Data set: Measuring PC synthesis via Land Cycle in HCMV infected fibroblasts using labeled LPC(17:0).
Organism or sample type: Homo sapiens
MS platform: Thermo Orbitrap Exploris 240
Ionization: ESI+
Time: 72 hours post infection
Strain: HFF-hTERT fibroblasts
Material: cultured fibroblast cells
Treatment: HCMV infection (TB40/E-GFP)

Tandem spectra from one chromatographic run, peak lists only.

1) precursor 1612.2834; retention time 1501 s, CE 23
221.5425 [74]
287.0789 [78]
292.3020 [100]
298.2174 [77]
306.9474 [74]
322.2542 [72]
452.7739 [87]
466.6038 [95]

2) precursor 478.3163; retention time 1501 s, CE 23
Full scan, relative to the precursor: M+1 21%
53.9744 [53]
56.0828 [47]
69.0613 [56]
81.9005 [57]
134.8396 [67]
151.0676 [56]
202.0656 [100]
215.9835 [53]
232.0290 [58]
314.1886 [54]
446.3744 [57]

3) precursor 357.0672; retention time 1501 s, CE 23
155.9463 [8]
162.9898 [9]
194.1654 [8]
214.7595 [8]
242.1599 [10]
287.0070 [14]
357.0671 [100]

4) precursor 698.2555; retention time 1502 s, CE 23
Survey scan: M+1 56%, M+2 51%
109.8598 [53]
149.1569 [56]
152.0384 [45]
239.0948 [100]
268.1435 [50]
290.7972 [46]
295.1041 [87]
369.1224 [92]
501.0597 [49]
639.8874 [50]

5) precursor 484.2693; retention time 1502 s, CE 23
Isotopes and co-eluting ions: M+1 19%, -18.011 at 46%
75.0693 [62]
110.9201 [57]
219.9443 [60]
246.0504 [74]
484.2741 [100]

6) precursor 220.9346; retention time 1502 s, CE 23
82.0712 [13]
90.9766 [100]
165.0546 [18]
199.0440 [15]

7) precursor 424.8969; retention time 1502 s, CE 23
73.9958 [85]
77.0148 [91]
89.0335 [100]

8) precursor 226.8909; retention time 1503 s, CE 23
62.0468 [48]
90.9768 [92]
101.0160 [51]
202.0890 [100]
204.9017 [61]
206.2536 [50]
226.8894 [58]

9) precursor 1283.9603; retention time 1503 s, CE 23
253.7229 [92]
294.7783 [85]
386.4780 [93]
486.1823 [98]
527.6908 [88]
571.0818 [83]
882.8624 [89]
1257.8129 [100]

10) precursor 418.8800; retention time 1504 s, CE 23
78.0876 [69]
99.0654 [93]
109.1500 [81]
278.8743 [76]
282.9057 [100]
324.2578 [75]
332.9819 [83]
347.6508 [85]

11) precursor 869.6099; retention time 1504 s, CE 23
140.0824 [40]
205.7747 [33]
209.7573 [38]
227.0206 [41]
567.1352 [37]
708.5369 [100]
863.9728 [38]

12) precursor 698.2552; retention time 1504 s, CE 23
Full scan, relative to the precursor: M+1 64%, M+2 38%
104.1012 [90]
113.8608 [85]
198.2320 [74]
283.8730 [71]
351.1341 [89]
436.8995 [82]
468.9128 [79]
556.9238 [78]
566.0375 [81]
608.2671 [100]

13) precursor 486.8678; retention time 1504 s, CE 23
89.9050 [81]
141.8881 [95]
187.0434 [77]
251.1505 [100]

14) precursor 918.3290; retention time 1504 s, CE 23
107.9670 [100]
281.7047 [66]
480.8109 [65]
579.2833 [72]

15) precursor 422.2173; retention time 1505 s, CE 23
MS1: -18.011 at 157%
73.2142 [100]
78.3630 [94]
84.9614 [98]

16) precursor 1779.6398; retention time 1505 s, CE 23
194.1868 [75]
207.4200 [66]
225.6924 [92]
255.6951 [72]
278.5466 [99]
303.3931 [88]
328.0123 [73]
653.0721 [70]
662.0516 [73]
852.3937 [87]
1205.1296 [100]
1306.0190 [91]
1647.8439 [89]

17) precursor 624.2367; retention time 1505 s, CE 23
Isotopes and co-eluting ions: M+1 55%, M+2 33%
67.8424 [83]
73.2778 [83]
78.9780 [86]
113.1813 [85]
184.4070 [84]
208.6944 [100]
247.7419 [93]
250.3849 [99]
345.7100 [93]

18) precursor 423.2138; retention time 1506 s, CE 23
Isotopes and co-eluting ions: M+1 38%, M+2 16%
59.9349 [8]
71.0744 [7]
75.0825 [9]
83.9329 [8]
230.8301 [8]
423.2141 [100]

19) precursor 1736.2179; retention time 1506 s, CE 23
247.5239 [79]
289.4203 [77]
337.7386 [78]
421.3028 [77]
454.9310 [92]
487.5899 [100]
499.4164 [91]
912.7938 [97]
1626.4039 [87]

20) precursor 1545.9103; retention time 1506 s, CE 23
164.4782 [60]
202.0889 [100]
213.2689 [59]
251.2475 [54]
255.1487 [53]
644.1346 [61]
767.1183 [75]
1339.7174 [65]

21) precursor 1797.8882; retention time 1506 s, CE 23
162.8821 [94]
210.8825 [86]
253.2180 [100]
360.4642 [84]
406.6766 [87]
440.7794 [93]
499.5503 [99]
551.3783 [91]

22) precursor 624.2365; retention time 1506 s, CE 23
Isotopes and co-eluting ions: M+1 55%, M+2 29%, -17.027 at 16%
78.9568 [100]
84.9986 [76]
158.1801 [69]
549.1677 [79]
595.2250 [85]

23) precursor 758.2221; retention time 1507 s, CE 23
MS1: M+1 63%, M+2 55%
107.9665 [7]
149.0451 [14]
167.0560 [11]
221.0842 [11]
239.0948 [14]
281.0517 [27]
295.1029 [12]
299.0617 [100]
341.0183 [9]
355.0701 [35]
359.0283 [35]
415.0361 [41]
429.0887 [58]
503.1068 [49]

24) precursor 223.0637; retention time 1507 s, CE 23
74.9025 [10]
88.9180 [12]
93.9660 [11]
104.0852 [12]
116.9017 [11]
136.8466 [11]
152.0316 [11]
223.0639 [100]

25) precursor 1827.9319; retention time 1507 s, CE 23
151.0317 [85]
203.4828 [90]
243.3174 [90]
846.8782 [87]
1211.9982 [95]
1402.9462 [100]

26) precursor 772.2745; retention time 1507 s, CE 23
157.1211 [81]
214.9848 [84]
257.9061 [85]
312.1460 [79]
317.0541 [83]
423.9581 [96]
435.8407 [89]
537.8835 [100]

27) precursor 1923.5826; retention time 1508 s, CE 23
150.4993 [85]
202.0888 [100]
283.8990 [73]
328.5854 [92]
790.4757 [83]
1431.5983 [77]
1802.4257 [88]

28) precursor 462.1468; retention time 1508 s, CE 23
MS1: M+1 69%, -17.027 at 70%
52.8967 [94]
68.9056 [92]
80.9058 [89]
98.9904 [87]
105.9007 [95]
305.7814 [86]
406.1799 [100]

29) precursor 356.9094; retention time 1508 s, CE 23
144.8708 [70]
151.0095 [69]
173.1355 [86]
261.2531 [75]
263.7795 [84]
281.7036 [74]
287.0067 [100]

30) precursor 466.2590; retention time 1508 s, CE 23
137.0229 [98]
141.9572 [90]
157.9262 [84]
172.0677 [78]
238.2482 [95]
288.3454 [100]
323.1505 [96]
366.4499 [95]
411.9066 [98]
